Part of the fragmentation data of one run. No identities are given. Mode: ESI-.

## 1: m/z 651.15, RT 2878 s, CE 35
605.33 5
607.34 100

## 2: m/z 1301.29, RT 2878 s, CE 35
605.26 100
606.23 99
648.98 9
649.82 7
1211.82 15
1255.86 26

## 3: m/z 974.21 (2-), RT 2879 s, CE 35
325.16 100
473.29 35
605.27 73
618.64 13
842.70 42
957.49 14
1298.95 34

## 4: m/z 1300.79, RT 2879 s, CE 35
474.29 4
564.49 6
605.31 100
606.25 84
648.97 6
649.92 5
1211.94 30
1255.85 26

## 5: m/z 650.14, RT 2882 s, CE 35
605.34 19
606.35 100

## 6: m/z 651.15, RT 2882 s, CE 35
605.32 7
606.59 24
607.29 100

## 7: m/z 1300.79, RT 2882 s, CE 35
605.28 100
606.25 77
648.87 8
1211.52 12
1212.17 4
1255.88 20

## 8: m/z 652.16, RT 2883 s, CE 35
425.24 17
476.45 8
525.54 12
532.09 6
540.13 11
607.80 52
608.49 100
633.53 7
634.61 24

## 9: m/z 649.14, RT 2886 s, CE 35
605.24 72
606.35 100

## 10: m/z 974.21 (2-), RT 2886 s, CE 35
595.67 25
605.48 4
660.24 28
683.40 10
701.50 4
749.95 11
754.32 9
811.47 100
823.21 7
854.47 8
955.61 8

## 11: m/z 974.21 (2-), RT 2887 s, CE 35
605.26 99
648.59 10
649.28 10
953.88 5
1210.60 9
1298.53 14
1299.17 100

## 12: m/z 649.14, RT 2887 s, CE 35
606.22 100

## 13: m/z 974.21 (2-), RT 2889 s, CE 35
304.71 12
323.16 43
374.97 9
459.47 16
498.89 14
683.43 19
699.60 67
731.46 37
761.05 18
802.40 21
811.44 97
845.57 28
853.41 33
930.54 60
955.55 100
956.33 8
1298.63 12

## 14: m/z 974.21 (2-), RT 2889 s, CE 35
443.14 4
545.24 4
605.33 100
646.41 5
649.01 39
812.29 8
851.29 3
926.61 7
1254.99 15
1298.96 86

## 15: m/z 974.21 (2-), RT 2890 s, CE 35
325.41 4
473.28 4
563.25 5
605.25 100
606.28 42
648.84 24
649.68 11
1211.09 3
1211.95 6
1254.53 6
1255.19 4
1298.89 67
1299.96 95

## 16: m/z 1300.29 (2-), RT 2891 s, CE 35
1123.58 31
1280.45 100

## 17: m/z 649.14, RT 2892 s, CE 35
605.21 100

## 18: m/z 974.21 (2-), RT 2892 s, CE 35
457.28 47
544.89 97
582.22 36
606.26 42
742.23 68
767.76 100
809.50 80
844.54 67
930.21 38
934.14 91

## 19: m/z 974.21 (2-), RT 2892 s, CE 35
461.25 7
543.04 5
584.52 4
605.35 73
648.74 5
649.35 5
677.40 4
812.29 4
851.42 16
884.57 50
931.02 6
945.07 4
1254.91 7
1298.93 100

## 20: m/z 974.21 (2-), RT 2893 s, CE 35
605.21 100
606.29 31
648.99 21
650.01 5
1254.90 10
1298.85 58
1300.01 60

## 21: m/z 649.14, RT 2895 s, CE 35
605.26 100

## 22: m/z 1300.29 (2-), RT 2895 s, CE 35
473.26 7
605.37 100

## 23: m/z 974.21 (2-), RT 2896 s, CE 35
605.28 100
606.29 31
648.41 5
649.05 27
649.89 6
930.41 4
931.41 3
953.39 4
1211.07 5
1212.12 4
1255.01 6
1256.05 5
1298.99 84
1300.06 77

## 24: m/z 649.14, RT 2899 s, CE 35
605.25 100

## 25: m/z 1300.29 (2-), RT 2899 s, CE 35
545.15 6
605.18 100
1128.34 13
1203.05 5
1238.63 5
1254.33 10
1271.71 5
1383.58 5

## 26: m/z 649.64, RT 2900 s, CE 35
605.23 100

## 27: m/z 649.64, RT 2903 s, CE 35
605.26 100

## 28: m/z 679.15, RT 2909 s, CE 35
635.26 100

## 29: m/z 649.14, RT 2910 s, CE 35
428.16 3
605.23 6
606.26 100
631.43 3

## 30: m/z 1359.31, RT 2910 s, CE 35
861.27 100
1058.45 86

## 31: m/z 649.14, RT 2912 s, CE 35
203.85 33
268.08 24
270.22 23
301.36 62
307.28 35
370.25 14
375.33 13
410.49 12
430.33 36
453.19 61
466.36 44
474.70 85
485.15 27
487.39 15
488.31 48
548.43 9
590.14 22
605.99 53
608.44 21
619.67 37
631.44 100
632.76 24

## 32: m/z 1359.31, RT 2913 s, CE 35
645.44 30
1273.26 100

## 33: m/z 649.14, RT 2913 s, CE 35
313.29 4
413.30 17
474.87 5
555.30 4
605.35 13
606.62 14
607.36 100
619.15 4
632.90 3
636.17 5

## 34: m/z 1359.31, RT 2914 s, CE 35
905.41 32
1196.51 100
1197.15 33
1307.74 72

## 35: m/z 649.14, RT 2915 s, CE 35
251.50 11
299.43 14
307.36 14
337.35 49
374.43 61
408.47 11
419.24 10
458.11 26
474.72 6
479.33 25
488.26 15
506.15 16
518.84 9
529.23 37
546.58 9
549.15 24
590.39 57
605.19 14
606.34 100
608.30 31
631.39 25
633.26 9

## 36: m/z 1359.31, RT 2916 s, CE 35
399.38 100
1152.26 52
1341.26 81

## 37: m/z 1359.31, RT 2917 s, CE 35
527.24 41
852.50 63
911.60 100
999.22 24
1152.38 56
1197.10 27
1286.03 54
1298.25 14
1327.64 36

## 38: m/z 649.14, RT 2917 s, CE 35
249.97 17
274.81 12
291.13 25
299.15 9
299.92 15
302.31 16
339.21 15
357.23 27
413.09 59
461.45 20
475.36 20
496.25 27
518.43 10
519.42 54
535.64 12
555.40 30
571.63 11
591.52 16
603.36 14
607.10 100
616.70 23
621.52 22

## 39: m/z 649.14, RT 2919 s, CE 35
313.13 11
377.28 10
413.10 29
417.24 19
457.06 8
474.20 10
507.48 11
519.35 11
521.30 19
531.43 20
532.91 40
549.18 13
554.44 8
577.49 9
585.41 42
587.02 34
590.33 9
606.36 11
607.14 100
609.20 13
614.27 6
632.10 7

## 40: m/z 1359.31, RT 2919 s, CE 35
1025.69 50
1086.63 49
1189.72 100
1197.09 44
1253.45 13
1280.23 34
1316.54 72

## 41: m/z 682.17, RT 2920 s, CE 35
283.13 3
313.31 8
325.24 3
337.30 5
359.15 29
360.13 10
419.32 3
519.35 3
545.29 30
636.21 6
637.85 67
638.48 100
663.90 6

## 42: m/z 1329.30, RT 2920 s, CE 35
1268.20 100

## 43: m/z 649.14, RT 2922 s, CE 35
272.11 5
285.49 4
346.99 3
355.36 7
471.46 7
473.38 4
517.47 6
528.26 5
559.11 7
589.34 14
605.32 100
606.35 14
607.57 4
617.27 4
630.69 7
631.53 11

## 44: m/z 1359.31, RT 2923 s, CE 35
593.95 5
635.16 100
636.33 60
679.00 36
679.99 27
696.41 4
1198.06 4

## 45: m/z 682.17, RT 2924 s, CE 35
359.18 3
545.31 19
636.29 5
637.55 18
638.30 100

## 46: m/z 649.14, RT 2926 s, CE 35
299.53 30
301.00 27
306.22 70
314.93 31
399.02 58
403.22 8
445.19 36
453.25 18
457.37 12
473.36 42
484.10 46
487.59 48
491.86 46
519.18 17
546.91 20
587.53 11
589.10 19
605.56 100
606.44 19
630.44 27
631.33 68
634.33 10

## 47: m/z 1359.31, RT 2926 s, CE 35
635.24 100
636.26 92
679.06 64
680.03 47
1316.02 8

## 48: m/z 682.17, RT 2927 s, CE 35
545.25 26
636.35 4
638.27 100

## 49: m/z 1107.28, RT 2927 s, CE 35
714.63 100
883.45 44
1087.31 34
1087.98 23

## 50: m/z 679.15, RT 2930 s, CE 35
635.28 100

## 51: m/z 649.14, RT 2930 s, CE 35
269.26 22
283.50 39
315.25 81
397.24 20
399.39 45
415.05 13
455.80 17
473.40 32
485.44 22
487.47 18
515.02 28
517.02 78
528.58 49
529.35 93
547.28 22
558.65 37
570.72 95
588.33 15
602.28 37
605.09 100
630.37 41
635.43 46

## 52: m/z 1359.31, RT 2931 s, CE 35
593.57 3
635.25 89
636.30 100
678.97 64
680.07 59
1199.19 4
1315.37 9
1316.02 7

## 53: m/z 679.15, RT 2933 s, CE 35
635.24 100

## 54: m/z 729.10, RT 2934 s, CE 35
643.22 40
685.20 100
711.11 3

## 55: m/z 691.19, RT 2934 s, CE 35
269.12 19
421.23 4
545.22 86
563.26 100

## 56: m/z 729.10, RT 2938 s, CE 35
643.19 43
685.18 100

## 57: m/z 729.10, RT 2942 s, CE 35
415.20 3
643.21 42
685.15 100

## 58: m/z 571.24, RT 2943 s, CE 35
233.16 33
347.19 3
377.29 15
395.30 100
491.29 8
511.40 5
553.39 39

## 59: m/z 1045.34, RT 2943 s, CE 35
306.19 32
405.55 9
598.54 7
658.55 7
702.21 7
720.46 13
738.02 100
738.68 18
740.17 7
754.70 7
851.77 11
869.34 40
871.46 8
880.32 8
898.38 21
909.49 9
916.24 22
929.16 7
997.34 8
1001.23 14
1009.43 39
1027.25 27

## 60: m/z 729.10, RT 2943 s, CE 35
415.19 3
643.25 33
644.30 41
685.19 85
686.17 100

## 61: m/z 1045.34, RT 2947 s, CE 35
306.29 22
363.44 4
444.42 6
533.50 4
562.26 5
564.39 4
596.15 5
660.43 10
686.48 4
720.55 8
738.26 100
772.36 16
862.61 9
869.39 64
871.50 33
909.10 4
916.20 3
929.77 4
996.82 4
1009.31 20
1026.90 11
1027.56 16

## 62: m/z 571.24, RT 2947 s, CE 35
233.11 39
377.35 16
395.33 100
491.35 9
511.29 6
553.42 31

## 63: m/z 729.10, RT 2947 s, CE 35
643.24 20
644.21 39
685.19 49
686.20 100
712.18 3

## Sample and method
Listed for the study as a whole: Petroselinum crispum, blank sample
Instrument: LTQ-FT (Thermo Fisher Scientific)
Sample: tissue: root; cultivar: Paramount; organism: Petroselinum crispum; treatment: cultivation shelf grown
Data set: LC-MS analysis of parsley
